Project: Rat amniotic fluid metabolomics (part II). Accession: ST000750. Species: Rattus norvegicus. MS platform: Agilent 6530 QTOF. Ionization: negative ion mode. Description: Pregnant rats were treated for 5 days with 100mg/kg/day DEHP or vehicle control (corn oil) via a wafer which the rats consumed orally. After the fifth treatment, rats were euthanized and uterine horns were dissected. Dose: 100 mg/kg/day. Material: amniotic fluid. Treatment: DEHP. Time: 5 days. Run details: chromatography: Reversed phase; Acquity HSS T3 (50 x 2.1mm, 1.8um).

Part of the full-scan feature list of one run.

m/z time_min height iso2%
162.839 0.47 1.4e4 -
160.842 0.48 1.3e4 -
148.949 0.49 1.1e4 46
322.941 0.49 7.5e3 43
158.978 0.50 9.7e4 14
272.959 0.50 5.9e4 -
273.960 0.50 2.0e4 -
274.957 0.50 1.8e4 -
262.930 0.50 1.3e4 69
386.939 0.50 1.3e4 -
114.988 0.50 8.5e3 17
387.941 0.50 7.5e3 -
388.938 0.50 7.3e3 -
340.946 0.50 7.8e3 38
226.966 0.51 5.5e4 16
327.066 0.51 2.5e4 19
259.079 0.51 1.6e4 -
408.934 0.51 8.0e3 36
476.923 0.51 5.5e3 -
362.941 0.52 4.6e4 16
294.953 0.52 2.9e4 18
430.929 0.52 1.6e4 -
498.916 0.52 1.4e4 -
395.054 0.52 1.4e4 19
599.015 0.52 9.8e3 -
667.004 0.52 9.4e3 -
531.029 0.52 9.2e3 -
734.992 0.52 7.1e3 -
495.154 0.52 5.2e3 -
688.999 0.53 3.0e4 -
485.035 0.53 3.0e4 -
621.010 0.53 3.0e4 -
553.023 0.53 2.9e4 -
756.986 0.53 2.0e4 -
824.973 0.53 1.7e4 -
566.904 0.53 1.4e4 -
634.891 0.53 1.1e4 18
702.878 0.53 7.5e3 -
789.097 0.53 5.9e3 -
721.111 0.53 5.2e3 -
112.986 0.54 3.5e5 -
248.960 0.54 1.8e5 2
316.948 0.54 1.6e5 2
384.936 0.54 1.1e5 -
452.923 0.54 9.7e4 -
520.911 0.54 8.7e4 4
588.898 0.54 7.8e4 4
180.972 0.54 6.6e4 -
656.886 0.54 4.8e4 -
349.060 0.54 4.2e4 -
417.048 0.54 3.6e4 -
724.873 0.54 3.5e4 -
604.872 0.54 9.5e3 -
536.884 0.54 9.4e3 -
468.897 0.54 7.7e3 -
740.853 0.54 6.3e3 -
400.909 0.54 5.6e3 -
281.073 0.55 3.7e4 -
199.069 0.55 8.9e3 -
213.085 0.55 1.0e5 -
102.957 0.55 7.3e4 -
238.931 0.55 5.1e4 -
306.918 0.55 4.6e4 -
296.889 0.55 3.1e4 -
374.906 0.55 2.5e4 -
104.954 0.55 2.1e4 -
298.886 0.55 2.1e4 -
442.893 0.55 1.9e4 -
364.877 0.55 1.8e4 -
308.915 0.55 1.6e4 -
240.928 0.55 1.6e4 -
170.944 0.55 1.5e4 -
366.874 0.55 1.1e4 -
376.905 0.55 8.7e3 -
434.863 0.55 8.6e3 -
381.172 0.55 8.2e3 -
427.166 0.55 7.5e3 -
203.056 0.55 7.3e3 -
449.160 0.55 6.6e3 -
339.031 0.55 6.4e3 -
407.018 0.55 6.1e3 -
172.940 0.55 5.7e3 -
145.097 0.56 4.3e4 -
286.861 0.56 2.9e4 -
288.858 0.56 2.8e4 -
313.185 0.56 2.5e4 -
228.902 0.56 2.0e4 -
220.870 0.56 1.6e4 -
218.873 0.56 1.4e4 -
346.816 0.56 1.2e4 -
344.819 0.56 1.0e4 -
290.855 0.56 8.8e3 -
472.762 0.56 7.3e3 -
414.803 0.56 6.3e3 -
160.915 0.56 5.9e3 -
530.721 0.56 5.3e3 -
278.829 0.57 2.9e4 -
276.832 0.57 2.4e4 -
280.826 0.57 1.4e4 -
338.785 0.57 6.0e3 -
404.775 0.57 6.0e3 -
172.022 0.57 5.8e3 -
96.923 0.57 5.3e3 -
154.062 0.58 2.1e4 -
336.788 0.58 8.5e3 -
222.049 0.58 6.3e3 -
179.056 0.60 1.4e5 -
225.061 0.60 6.7e4 -
298.113 0.60 2.7e4 -
89.025 0.60 2.6e4 -
161.044 0.60 1.2e4 -
173.103 0.60 9.2e3 -
284.099 0.60 6.2e3 -
794.411 0.61 6.7e3 -
145.061 0.62 5.0e4 -
92.929 0.62 5.0e4 -
118.051 0.62 3.6e4 -
94.925 0.62 3.2e4 -
61.989 0.62 1.1e4 -
124.007 0.62 9.7e3 -
558.590 0.62 6.6e3 -
215.032 0.63 2.1e6 34
135.030 0.63 6.7e5 1
195.050 0.63 6.4e4 -
315.092 0.63 4.8e4 -
268.801 0.63 4.1e4 -
270.798 0.63 2.6e4 -
266.803 0.63 2.6e4 -
210.842 0.63 2.1e4 -
326.758 0.63 1.7e4 -
208.845 0.63 1.6e4 -
165.040 0.63 1.6e4 -
260.979 0.63 1.5e4 -
375.113 0.63 1.4e4 -
328.756 0.63 1.4e4 -
444.671 0.63 1.1e4 -
212.839 0.63 1.1e4 -
442.673 0.63 1.0e4 -
386.713 0.63 9.9e3 -
324.762 0.63 9.3e3 -
502.629 0.63 9.2e3 -
560.587 0.63 8.7e3 -
258.982 0.63 8.4e3 -
272.795 0.63 8.4e3 -
500.632 0.63 6.5e3 -
330.753 0.63 6.3e3 -
345.101 0.63 6.3e3 -
504.626 0.63 6.2e3 -
446.668 0.63 6.2e3 -
152.883 0.64 2.7e4 -
150.886 0.64 2.6e4 -
192.991 0.64 2.6e4 -
157.036 0.64 2.5e4 -
272.054 0.64 1.2e4 -
293.052 0.64 1.0e4 -
154.881 0.64 8.9e3 -
955.971 0.64 8.8e3 32
372.113 0.64 8.1e3 -
356.119 0.65 4.1e4 -
130.061 0.65 2.2e4 -
160.841 0.65 1.6e4 -
377.086 0.65 1.5e4 -
162.838 0.65 1.3e4 -
185.022 0.65 9.8e3 -
308.098 0.65 9.8e3 -
88.041 0.65 8.6e3 -
256.060 0.65 1.6e5 31
133.014 0.65 1.5e5 -
199.038 0.65 1.3e5 33
149.045 0.65 3.4e4 -
269.056 0.65 1.6e4 -
347.075 0.65 1.5e4 -
173.094 0.65 1.3e4 -
254.983 0.65 1.3e4 -
274.104 0.65 9.7e3 -
229.047 0.65 8.5e3 -
285.082 0.65 6.7e3 -
539.138 0.65 6.5e3 -
271.053 0.65 6.1e3 -
300.033 0.65 5.9e3 -
207.052 0.65 5.8e3 -
349.074 0.65 5.5e3 -
194.988 0.66 1.4e4 -
155.010 0.67 4.3e4 -
119.035 0.67 3.2e4 -
144.030 0.67 2.3e4 -
167.021 0.67 2.1e4 -
111.020 0.67 1.1e4 -
115.004 0.67 7.7e3 -
131.047 0.67 6.6e3 -
243.063 0.67 6.4e3 -
126.020 0.67 5.9e3 -
163.060 0.67 5.8e3 -
112.041 0.68 6.5e4 -
190.019 0.68 4.8e4 -
105.020 0.68 3.4e4 -
247.978 0.68 1.2e4 -
140.997 0.68 1.1e4 -
269.960 0.68 7.2e3 -
145.015 0.69 9.3e4 -
